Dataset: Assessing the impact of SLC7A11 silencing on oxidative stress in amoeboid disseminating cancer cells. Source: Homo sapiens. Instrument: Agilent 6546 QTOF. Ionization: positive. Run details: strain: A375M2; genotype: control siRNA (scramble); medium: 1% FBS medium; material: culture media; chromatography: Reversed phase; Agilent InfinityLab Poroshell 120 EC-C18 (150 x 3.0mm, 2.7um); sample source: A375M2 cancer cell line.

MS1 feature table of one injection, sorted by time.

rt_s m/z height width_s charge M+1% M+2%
722 335.093 3.0e4 6 - - -
722 117.055 2.8e4 6 - - -
722 129.068 2.3e4 7 - - -
722 172.073 2.1e4 6 - - -
722 107.047 1.7e4 6 - - -
722 105.043 1.2e4 5 - - -
722 217.130 1.2e4 5 - - -
722 619.198 1.2e4 4 - - -
722 505.037 1.1e4 5 - - -
722 192.098 1.1e4 5 - - -
722 128.060 1.1e4 5 - - -
722 263.135 1.1e4 5 - - -
722 131.047 1.1e4 6 - - -
723 203.114 1.4e4 5 - - -
724 102.044 7.7e3 5 - - -
730 214.914 9.2e3 43 - - -
731 331.204 6.1e3 9 - - -
736 196.904 9.3e3 43 - - -
739 158.957 7.2e3 20 - - -
740 399.193 9.5e3 4 - - -
740 118.918 7.0e3 14 - - -
747 657.224 1.4e4 26 1 39 -
749 482.155 2.7e4 8 1 28 -
749 307.095 1.6e4 8 - - -
749 201.066 7.7e3 7 - - -
750 663.170 3.0e4 9 1 33 17
750 640.186 6.5e3 6 - - -
754 274.087 6.7e3 16 - - -
770 482.155 3.0e4 6 1 25 -
770 307.094 1.9e4 6 - - -
773 1069.927 2.3e4 7 - - -
773 950.584 1.8e4 6 3 128 -
773 1225.169 1.1e4 7 - - -
773 1225.900 9.8e3 4 - - -
773 1072.138 9.0e3 4 - - -
773 1074.410 8.9e3 6 - - -
773 1429.879 7.9e3 6 - - -
773 1074.270 7.8e3 7 2 70 -
773 1247.169 7.7e3 7 - - -
773 1433.040 7.0e3 9 - - -
773 1227.317 6.1e3 6 - - -
774 1222.606 3.9e4 7 - - -
774 1069.405 3.6e4 7 2 106 -
774 1221.890 3.2e4 7 1 52 -
774 1222.751 2.7e4 7 - - -
774 1070.034 2.6e4 6 - - -
774 1069.279 2.4e4 7 2 182 -
774 950.801 2.2e4 7 - - -
774 1225.315 1.7e4 5 - - -
774 1225.456 1.7e4 6 - - -
774 950.695 1.7e4 5 3 109 -
774 951.141 1.6e4 6 - - -
774 951.019 1.5e4 7 - - -
774 1429.359 1.4e4 7 - - -
774 1221.750 1.3e4 7 - - -
774 1072.402 1.3e4 6 - - -
774 1429.198 1.2e4 6 2 93 -
774 1072.287 1.1e4 6 - - -
774 1429.682 1.1e4 6 - - -
774 1225.602 1.1e4 8 - - -
774 1227.737 1.1e4 6 - - -
774 1225.735 1.1e4 6 - - -
774 1227.598 1.1e4 6 - - -
774 1225.043 9.1e3 5 - - -
774 1425.209 9.0e3 8 3 355 -
774 1074.159 8.8e3 6 - - -
774 1429.861 8.8e3 8 - - -
774 1225.876 8.2e3 5 - - -
774 1247.313 8.1e3 5 - - -
774 1247.735 8.0e3 7 - - -
774 1247.601 7.8e3 7 - - -
774 1227.891 7.7e3 5 - - -
774 1247.464 7.6e3 8 - - -
774 1455.206 7.5e3 8 - - -
774 1455.017 7.5e3 7 - - -
774 1429.220 7.4e3 5 3 139 -
774 951.357 7.2e3 4 - - -
774 855.831 7.0e3 5 - - -
774 1222.645 6.8e3 6 - - -
774 1431.846 6.8e3 7 1 82 -
774 1429.037 6.7e3 7 3 184 -
775 950.809 2.0e4 7 - - -
775 1221.735 1.6e4 6 - - -
775 1069.150 1.5e4 4 1 100 -
775 1225.182 1.4e4 7 - - -
775 1223.030 1.2e4 9 - - -
775 1225.331 1.2e4 5 - - -
775 1429.534 1.2e4 7 - - -
775 1426.070 1.1e4 8 - - -
775 1072.518 1.1e4 6 - - -
775 1426.703 8.6e3 7 - - -
775 1072.655 8.0e3 4 - - -
775 1074.397 7.8e3 6 - - -
775 1432.198 7.3e3 11 2 108 -
775 1225.027 7.1e3 10 1 80 -
775 1227.754 7.0e3 6 - - -
775 1432.371 6.9e3 15 - - -
775 1426.561 6.5e3 7 - - -
775 953.256 6.1e3 4 - - -
775 1455.539 6.1e3 6 - - -
776 291.115 2.9e4 5 - - -
776 1425.361 1.5e4 8 3 221 -
776 209.113 1.2e4 5 - - -
776 1225.753 1.0e4 5 - - -
776 1072.273 9.7e3 6 - - -
776 1074.529 8.8e3 5 - - -
776 1455.178 8.3e3 11 - - -
776 1227.871 7.3e3 7 - - -
776 1432.028 7.3e3 6 1 91 -
776 1072.533 7.0e3 6 - - -
776 126.053 6.7e3 9 - - -
777 1183.302 3.2e4 8 1 60 38
777 230.044 3.0e4 12 - - -
777 201.066 2.9e4 11 - - -
777 619.117 2.5e4 10 1 41 -
777 304.090 1.4e4 11 - - -
777 184.040 8.8e3 4 - - -
777 795.073 6.4e3 8 - - -
777 1227.607 6.3e3 6 - - -
778 176.067 1.2e4 13 - - -
778 158.024 1.2e4 11 - - -
778 1222.502 6.9e3 7 - - -
779 114.035 2.8e4 11 - - -
779 1161.320 1.4e4 10 1 68 45
779 217.060 1.3e4 12 - - -
779 220.039 9.9e3 11 - - -
779 1425.729 8.3e3 5 - - -
779 1085.036 7.6e3 7 2 73 -
779 257.055 6.8e3 9 - - -
779 1446.391 6.6e3 10 2 88 -
779 1199.267 6.1e3 6 - - -
780 1240.035 1.1e4 9 - - -
780 1239.906 8.4e3 9 - - -
780 1446.547 8.2e3 7 - - -
780 795.067 7.4e3 11 - - -
780 1446.875 7.2e3 9 - - -
780 1447.199 6.3e3 5 - - -
781 1240.324 1.0e4 12 - - -
781 1085.161 9.5e3 7 - - -
781 1240.047 8.9e3 10 - - -
781 425.131 8.6e3 7 - - -
782 277.136 2.2e4 6 - - -
782 1240.184 1.1e4 10 - - -
782 1085.285 7.8e3 10 - - -
782 1240.476 6.9e3 7 - - -
782 366.218 6.3e3 4 - - -
783 356.152 1.2e4 8 - - -
783 1239.892 6.9e3 16 - - -
784 334.170 8.8e3 7 - - -
784 523.170 8.7e3 8 - - -
786 355.326 7.4e3 4 - - -
787 371.234 2.6e4 5 - - -
792 389.245 8.3e3 11 - - -
794 366.218 7.9e3 5 - - -
797 398.125 7.4e3 4 - - -
803 338.151 1.1e4 4 - - -
804 389.108 8.1e3 5 - - -
805 346.253 3.1e4 5 - - -
805 367.126 1.5e4 6 - - -
805 290.113 1.1e4 5 - - -
807 287.301 1.0e4 5 - - -
808 269.131 7.8e3 9 - - -
809 190.083 1.1e4 4 - - -
811 371.234 1.7e4 6 - - -
813 142.029 1.5e4 6 - - -
813 707.140 1.0e4 4 - - -
814 373.055 4.1e4 6 1 19 15
814 379.063 3.3e4 6 1 19 -
814 713.157 2.5e4 5 1 34 -
814 307.106 2.5e4 6 1 19 -
814 354.073 1.9e4 6 2 43 -
814 419.051 1.8e4 8 - - -
814 253.126 1.5e4 6 - - -
814 735.138 1.5e4 5 - - -
814 549.007 1.4e4 7 - - -
814 1041.233 1.4e4 4 1 60 -
814 239.075 1.4e4 5 - - -
814 1047.250 1.3e4 4 - - -
814 186.019 1.3e4 7 - - -
814 883.101 1.2e4 4 - - -
814 345.052 1.0e4 5 - - -
814 251.111 9.3e3 4 - - -
814 753.143 9.1e3 5 - - -
814 441.604 8.8e3 4 - - -
814 181.070 8.3e3 5 - - -
814 266.543 6.4e3 4 - - -
815 389.107 1.4e4 4 - - -
815 367.126 1.1e4 4 - - -
817 320.155 3.0e4 6 1 23 -
820 376.144 9.8e3 5 - - -
821 773.262 1.0e4 4 - - -
823 333.246 1.6e4 6 - - -
830 266.168 1.5e4 5 - - -
830 472.215 8.8e3 12 - - -
834 488.289 7.9e3 4 - - -
835 471.212 3.6e4 12 - - -
836 471.176 3.4e4 6 1 27 -
836 366.219 1.1e4 5 - - -
838 706.209 7.4e3 11 - - -
847 160.039 8.0e3 9 - - -
